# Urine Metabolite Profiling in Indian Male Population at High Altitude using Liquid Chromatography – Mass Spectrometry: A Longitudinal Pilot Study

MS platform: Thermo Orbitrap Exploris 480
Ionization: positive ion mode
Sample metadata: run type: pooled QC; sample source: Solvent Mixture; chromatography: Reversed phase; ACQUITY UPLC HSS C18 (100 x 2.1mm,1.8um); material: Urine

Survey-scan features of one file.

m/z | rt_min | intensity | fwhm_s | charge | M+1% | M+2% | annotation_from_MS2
180.066 | 5.05 | 8.1e8 | 4 | 1 | 10 | 1 | C9H10NO3+
105.034 | 5.05 | 5.7e8 | 5 | 1 | 7 | - |
105.034 | 5.06 | 5.7e8 | 6 | 1 | 7 | - |
181.069 | 5.06 | 6.6e7 | 3 | 1 | 5 | - |
295.129 | 5.06 | 3.6e7 | 5 | 1 | 16 | - |
354.155 | 5.06 | 3.2e7 | 5 | 1 | 18 | - | C17H24NO7+
134.060 | 5.06 | 2.4e7 | 7 | 1 | 8 | - |
246.170 | 5.10 | 5.5e8 | 5 | 1 | 13 | 1 |
197.129 | 5.11 | 2.1e7 | 5 | 1 | 11 | - | C10H17N2O2+
245.092 | 5.14 | 4.6e7 | 5 | 1 | 13 | - | C13H13N2O3+
302.197 | 5.16 | 3.5e7 | 7 | 1 | 16 | - | CAR 8:1;O, C15H27NO5 [M+H]+
243.134 | 5.18 | 6.2e8 | 5 | 1 | 12 | 1 | C11H19N2O4+
250.181 | 5.18 | 4.1e7 | 4 | 1 | 20 | - |
226.108 | 5.18 | 3.0e7 | 5 | 1 | 11 | - |
130.050 | 5.18 | 3.0e7 | 4 | - | - | - | C5H8NO3+
346.223 | 5.21 | 4.7e7 | 4 | 1 | 16 | - | CAR 10:1;O2, C17H31NO6 [M+H]+
316.176 | 5.21 | 3.8e7 | 5 | 1 | 18 | - | CAR 8:2;O2, C15H25NO6 [M+H]+
265.118 | 5.24 | 4.5e9 | 7 | 1 | 14 | 1 | Phenylacetylglutamine, C13H16N2O4 [M+H]+
130.050 | 5.24 | 3.1e8 | 6 | 1 | 5 | 1 | C5H8NO3+
248.092 | 5.24 | 2.3e8 | 7 | 1 | 15 | - |
247.108 | 5.24 | 1.2e8 | 7 | 1 | 16 | 3 |
529.230 | 5.24 | 1.1e8 | 5 | 1 | 28 | 5 | C26H33N4O8+
129.066 | 5.24 | 5.4e7 | 7 | 1 | 6 | - |
551.212 | 5.24 | 3.7e7 | 6 | 1 | 27 | 7 | C26H32N4NaO8+
147.077 | 5.24 | 3.0e7 | 5 | 1 | 5 | - |
266.116 | 5.24 | 2.4e7 | 7 | - | - | - |
136.076 | 5.26 | 3.8e7 | 6 | 1 | 7 | - | C8H10NO+
378.178 | 5.26 | 3.5e7 | 7 | 1 | 24 | - |
287.101 | 5.27 | 3.8e7 | 9 | 1 | 18 | - |
105.034 | 5.27 | 2.4e7 | 4 | - | - | - |
456.217 | 5.29 | 3.6e8 | 4 | 1 | 21 | 4 |
192.106 | 5.29 | 2.8e8 | 4 | 1 | 9 | - | C8H18NO2S+
175.079 | 5.31 | 1.7e8 | 5 | 1 | 9 | 5 | C8H15O2S+
114.066 | 5.31 | 9.2e7 | 7 | - | - | - |
296.215 | 5.31 | 3.7e7 | 4 | 2 | 33 | - |
180.066 | 5.32 | 3.8e7 | 5 | - | - | - | C9H10NO3+
338.088 | 5.32 | 2.2e7 | 4 | 1 | 17 | - |
263.103 | 5.34 | 1.3e8 | 5 | 1 | 14 | - | C13H15N2O4+
217.097 | 5.34 | 2.7e7 | 5 | 1 | 13 | - |
105.034 | 5.34 | 2.4e7 | 7 | - | - | - |
114.066 | 5.39 | 9.7e7 | 10 | - | - | - |
360.202 | 5.39 | 3.2e7 | 5 | 1 | 19 | - | C17H30NO7+
243.134 | 5.40 | 7.7e8 | 5 | 1 | 12 | 1 | C11H19N2O4+
226.108 | 5.40 | 5.7e7 | 5 | 1 | 12 | - |
225.124 | 5.40 | 2.3e7 | 5 | 1 | 10 | - |
388.255 | 5.42 | 2.0e7 | 4 | 1 | 19 | - |
266.139 | 5.44 | 1.2e8 | 5 | 1 | 15 | - | Benzoyl-carnitine, C14H20NO4 [M]+
300.181 | 5.45 | 5.2e7 | 5 | 1 | 16 | - | CAR 8:2;O, C15H25NO5 [M+H]+
303.101 | 5.45 | 3.4e7 | 5 | 1 | 11 | 4 | C12H19N2O5S+
318.191 | 5.47 | 2.8e8 | 5 | 1 | 15 | 1 | CAR 8:1;O2, C15H27NO6 [M+H]+
102.128 | 5.47 | 2.3e7 | 91 | - | - | - | C6H16N+
289.140 | 5.48 | 2.6e7 | 5 | 1 | 14 | - |
246.170 | 5.50 | 2.6e7 | 4 | 1 | 13 | - | C12H24NO4+
459.130 | 5.50 | 2.2e7 | 5 | 1 | 16 | - |
401.181 | 5.55 | 5.3e7 | 5 | 1 | 22 | - | C19H29O9+
207.138 | 5.55 | 5.1e7 | 5 | 1 | 12 | - | C13H19O2+
258.170 | 5.58 | 1.3e8 | 5 | 1 | 14 | - | CAR 6:1, C13H23NO4 [M+H]+
275.106 | 5.60 | 3.6e7 | 5 | 1 | 11 | 3 | C11H19N2O4S+
114.066 | 5.61 | 7.8e7 | 7 | - | - | - |
252.087 | 5.61 | 4.4e7 | 5 | 1 | 12 | - | C12H14NO5+
177.055 | 5.63 | 1.2e8 | 5 | 1 | 11 | - |
330.192 | 5.66 | 1.3e8 | 4 | 1 | 17 | 1 | CAR 9:2;O2, C16H27NO6 [M+H]+
263.139 | 5.66 | 5.0e7 | 6 | 1 | 14 | 4 |
396.187 | 5.69 | 3.2e7 | 5 | 1 | 17 | - | C16H30NO10+
279.134 | 5.71 | 6.7e7 | 4 | 1 | 15 | 1 | C14H19N2O4+
340.176 | 5.71 | 3.8e7 | 4 | 1 | 17 | 7 |
243.134 | 5.71 | 2.2e7 | 5 | 1 | 12 | 17 |
304.130 | 5.73 | 2.7e8 | 5 | 1 | 16 | 1 |
276.127 | 5.73 | 5.7e7 | 4 | 1 | 12 | - | C12H22NO4S+
220.061 | 5.74 | 4.9e7 | 4 | 1 | 13 | - | C11H10NO4+
243.123 | 5.74 | 4.6e7 | 5 | 1 | 12 | - | C12H19O5+
278.160 | 5.74 | 2.1e7 | 4 | - | - | - |
422.203 | 5.76 | 2.6e7 | 6 | 1 | 19 | - | C18H32NO10+
135.044 | 5.77 | 5.3e7 | 5 | 1 | 9 | - |
210.076 | 5.77 | 2.3e7 | 5 | 1 | 12 | - | C10H12NO4+
336.108 | 5.79 | 3.0e7 | 5 | 1 | 17 | - | C16H18NO7+
550.233 | 5.81 | 2.9e7 | 4 | 1 | 30 | - |
245.150 | 5.82 | 2.3e8 | 5 | 1 | 12 | - | C11H20N2O4 [M+H]+
302.197 | 5.82 | 1.7e8 | 6 | 1 | 16 | 1 | C15H28NO5+
340.176 | 5.82 | 1.2e8 | 6 | 1 | 17 | 1 | C17H26NO6+
330.192 | 5.82 | 3.0e7 | 10 | 1 | 18 | - | CAR 9:2;O2, C16H27NO6 [M+H]+
280.122 | 5.82 | 2.5e7 | 4 | 1 | 11 | - | C11H22NO5S+
114.066 | 5.84 | 9.2e7 | 19 | - | - | - | C4H8N3O+
373.150 | 5.84 | 2.1e7 | 6 | 1 | 18 | - | C17H25O9+
476.307 | 5.86 | 3.0e7 | 4 | 1 | 23 | - |
326.197 | 5.89 | 7.3e7 | 6 | 1 | 19 | 1 | CAR 10:3;O, C17H27NO5 [M+H]+
167.107 | 5.89 | 4.1e7 | 5 | 1 | 10 | - | C10H15O2+
225.110 | 5.89 | 3.7e7 | 4 | 1 | 8 | - |
316.212 | 5.90 | 4.4e7 | 6 | 1 | 16 | - |
261.134 | 5.90 | 4.1e7 | 5 | 1 | 13 | - | C12H21O6+
243.123 | 5.92 | 9.1e7 | 5 | 1 | 13 | - | C12H19O5+
283.116 | 5.92 | 3.0e7 | 5 | 1 | 13 | - |
266.103 | 5.95 | 8.9e7 | 4 | 1 | 14 | - | N-Phenylacetylglutamic acid, C13H15NO5 [M+H]+
438.236 | 5.95 | 3.6e7 | 4 | 1 | 20 | - |
340.176 | 5.99 | 1.1e8 | 5 | 1 | 17 | 2 |
260.186 | 6.00 | 1.0e8 | 6 | 1 | 14 | - |
356.190 | 6.00 | 2.4e7 | 4 | 1 | 20 | - |
162.055 | 6.03 | 3.5e7 | 5 | 1 | 11 | - | C9H8NO2+
520.334 | 6.03 | 3.1e7 | 4 | 1 | 22 | - | undecaethylene glycol, C22H46O12 [M+NH4]+
342.192 | 6.03 | 2.9e7 | 6 | 1 | 17 | - | CAR 10:3;O2, C17H27NO6 [M+H]+
326.197 | 6.05 | 5.4e7 | 5 | 1 | 16 | - | CAR 10:3;O, C17H27NO5 [M+H]+
278.142 | 6.05 | 4.6e7 | 4 | 1 | 13 | 5 | C12H24NO4S+
261.160 | 6.05 | 4.2e7 | 5 | 1 | 14 | - | C15H21N2O2+
332.207 | 6.07 | 8.2e7 | 5 | 1 | 17 | - | CAR 9:1;O2, C16H29NO6 [M+H]+
240.123 | 6.07 | 2.4e7 | 5 | 1 | 14 | - |
114.066 | 6.08 | 8.4e7 | 6 | - | - | - |
319.166 | 6.08 | 4.0e7 | 5 | 1 | 17 | - |
337.176 | 6.10 | 4.5e7 | 4 | 1 | 19 | - | C17H25N2O5+
328.212 | 6.13 | 1.5e8 | 5 | 1 | 18 | 2 | CAR 10:2;O, C17H29NO5 [M+H]+
332.207 | 6.18 | 1.1e8 | 5 | 1 | 17 | 1 | CAR 9:1;O2, C16H29NO6 [M+H]+
297.145 | 6.18 | 3.9e7 | 5 | 1 | 15 | - | C14H21N2O5+
564.360 | 6.20 | 2.2e7 | 4 | 1 | 27 | - | C24H54NO13+
176.071 | 6.21 | 6.0e7 | 3 | 1 | 23 | - | C10H10NO2+
518.224 | 6.23 | 3.5e7 | 4 | 1 | 25 | - | C23H36NO12+
264.196 | 6.23 | 2.4e7 | 4 | 1 | 17 | - |
130.065 | 6.23 | 2.4e7 | 4 | 1 | 11 | - |
369.130 | 6.24 | 3.4e8 | 5 | 1 | 17 | 2 | C16H21N2O8+
330.228 | 6.24 | 4.9e7 | 12 | 1 | 17 | - |
352.103 | 6.24 | 3.4e7 | 5 | 1 | 19 | - | C16H18NO8+
261.116 | 6.24 | 2.5e7 | 5 | 1 | 17 | 31 |
257.150 | 6.28 | 1.6e9 | 5 | 1 | 13 | 1 | C12H21N2O4+
283.129 | 6.28 | 7.9e7 | 5 | 1 | 16 | - | C13H19N2O5+
240.123 | 6.28 | 4.3e7 | 5 | 1 | 11 | - | C12H18NO4+
272.186 | 6.29 | 9.9e7 | 5 | 1 | 15 | - | CAR 7:1, C14H25NO4 [M+H]+
279.132 | 6.29 | 2.7e7 | 5 | 1 | 15 | - | C12H20N2NaO4+
114.066 | 6.33 | 7.6e7 | 29 | - | - | - | C4H8N3O+
478.229 | 6.34 | 3.4e7 | 4 | 1 | 23 | - |
266.103 | 6.34 | 2.1e7 | 5 | 1 | 12 | - |
316.212 | 6.36 | 4.2e7 | 4 | 1 | 19 | - | CAR 9:1;O, C16H29NO5 [M+H]+
369.239 | 6.37 | 8.4e7 | 5 | 1 | 20 | 2 | C19H33N2O5+
378.177 | 6.37 | 2.7e7 | 7 | 1 | 15 | - | C16H28NO9+
275.131 | 6.39 | 1.1e8 | 5 | 1 | 18 | 31 | C16H19ClN2 [M+H]+
466.187 | 6.39 | 2.2e7 | 4 | 1 | 32 | - |
230.073 | 6.39 | 2.2e7 | 5 | - | - | - |
344.207 | 6.42 | 1.1e8 | 5 | 1 | 17 | 2 | CAR 10:2;O2, C17H29NO6 [M+H]+
169.123 | 6.42 | 2.2e7 | 5 | 1 | 11 | - | C10H17O2+
363.166 | 6.42 | 2.2e7 | 5 | 1 | 16 | - |
392.156 | 6.44 | 6.3e7 | 5 | 1 | 16 | - | C16H26NO10+
269.150 | 6.46 | 2.6e8 | 5 | 1 | 13 | - | C13H21N2O4+
394.171 | 6.46 | 4.3e7 | 5 | 1 | 16 | - |
304.212 | 6.47 | 2.1e8 | 4 | 1 | 17 | - | CAR 8:0;O, C15H29NO5 [M+H]+
302.143 | 6.47 | 9.2e7 | 4 | 1 | 15 | - | C14H24NO4S+
433.238 | 6.47 | 7.2e7 | 4 | 1 | 21 | - | C20H37N2O6S+
272.186 | 6.49 | 3.6e8 | 4 | 1 | 15 | - | CAR 7:1, C14H25NO4 [M+H]+
330.228 | 6.49 | 6.0e7 | 12 | 1 | 19 | - | CAR 10:1;O, C17H31NO5 [M+H]+
284.186 | 6.50 | 1.9e8 | 4 | 1 | 16 | - | CAR 8:2, C15H25NO4 [M+H]+
474.253 | 6.50 | 2.2e7 | 4 | 1 | 25 | - |
396.169 | 6.52 | 3.1e7 | 5 | 1 | 16 | - |
462.234 | 6.54 | 8.1e7 | 7 | 1 | 22 | 4 | C21H36NO10+
271.166 | 6.54 | 5.4e7 | 5 | 1 | 14 | - | C13H23N2O4+
375.262 | 6.54 | 4.2e7 | 4 | - | - | - |
119.086 | 6.54 | 4.0e7 | 4 | 1 | 11 | - |
305.114 | 6.54 | 2.7e7 | 4 | - | - | - |
249.149 | 6.54 | 2.5e7 | 4 | 1 | 14 | - |
231.138 | 6.54 | 2.2e7 | 4 | - | - | - |
526.232 | 6.54 | 2.1e7 | 5 | 1 | 27 | - |
239.139 | 6.55 | 3.6e7 | 5 | - | - | - |
332.244 | 6.55 | 2.5e7 | 8 | 1 | 19 | - |
267.134 | 6.57 | 1.3e8 | 5 | 1 | 12 | 7 | C13H19N2O4+
346.223 | 6.57 | 9.2e7 | 5 | 1 | 18 | - | CAR 10:1;O2, C17H31NO6 [M+H]+
344.244 | 6.57 | 7.0e7 | 5 | 1 | 18 | - |
316.212 | 6.57 | 4.6e7 | 6 | 1 | 19 | - | C16H30NO5+
380.192 | 6.57 | 2.1e7 | 6 | 1 | 14 | - |
259.166 | 6.59 | 1.5e8 | 5 | 1 | 12 | - |
342.228 | 6.59 | 1.2e8 | 4 | 1 | 18 | - | CAR 11:2;O, C18H31NO5 [M+H]+
372.239 | 6.59 | 6.8e7 | 4 | 1 | 21 | - | CAR 12:2;O2, C19H33NO6 [M+H]+
304.158 | 6.59 | 3.0e7 | 4 | - | - | - |
272.186 | 6.60 | 6.1e7 | 4 | 1 | 14 | - | CAR 7:1, C14H25NO4 [M+H]+
385.186 | 6.60 | 3.3e7 | 5 | 1 | 20 | - |
368.207 | 6.60 | 2.2e7 | 6 | 1 | 20 | - |
302.197 | 6.62 | 7.3e7 | 5 | 1 | 14 | - | CAR 8:1;O, C15H27NO5 [M+H]+
354.228 | 6.62 | 3.4e7 | 7 | 1 | 19 | - |
447.198 | 6.64 | 4.6e7 | 8 | 1 | 19 | - |
267.123 | 6.64 | 3.9e7 | 4 | 1 | 16 | - | C14H19O5+
478.193 | 6.64 | 3.0e7 | 4 | 1 | 27 | 6 |
285.134 | 6.64 | 3.0e7 | 4 | 1 | 14 | - | C14H21O6+
461.166 | 6.64 | 2.3e7 | 4 | 1 | 19 | - |
247.108 | 6.69 | 8.6e7 | 4 | 1 | 13 | - |
444.187 | 6.69 | 5.6e7 | 4 | 1 | 24 | - | C20H30NO10+
489.178 | 6.69 | 5.3e7 | 4 | - | - | - |
504.208 | 6.69 | 4.1e7 | 6 | 1 | 25 | - | C22H34NO12+
368.153 | 6.69 | 2.5e7 | 5 | 1 | 18 | - |
326.197 | 6.69 | 2.5e7 | 4 | 1 | 19 | - |
170.060 | 6.70 | 1.3e9 | 5 | 1 | 12 | 1 |
245.092 | 6.70 | 5.6e8 | 5 | 1 | 14 | - | C13H13N2O3+
376.270 | 6.70 | 3.2e7 | 5 | 1 | 19 | - |
274.202 | 6.72 | 1.1e8 | 4 | 1 | 14 | - |
685.261 | 6.72 | 4.3e7 | 3 | 1 | 37 | - |
458.203 | 6.72 | 3.2e7 | 5 | 1 | 28 | - |
501.209 | 6.72 | 3.1e7 | 5 | - | - | - |
424.219 | 6.73 | 1.2e8 | 5 | 1 | 17 | - | C18H34NO10+
220.137 | 6.73 | 9.5e7 | 4 | - | - | - |
407.192 | 6.73 | 7.2e7 | 4 | 1 | 21 | - |
389.181 | 6.73 | 7.0e7 | 4 | 1 | 21 | - | C18H29O9+
203.110 | 6.73 | 5.8e7 | 4 | - | - | - |
354.228 | 6.73 | 3.3e7 | 6 | 1 | 18 | - |
231.159 | 6.73 | 3.1e7 | 4 | - | - | - |
371.171 | 6.73 | 2.6e7 | 5 | 1 | 19 | - |
370.169 | 6.73 | 2.5e7 | 6 | - | - | - |
387.202 | 6.73 | 2.1e7 | 4 | - | - | - |
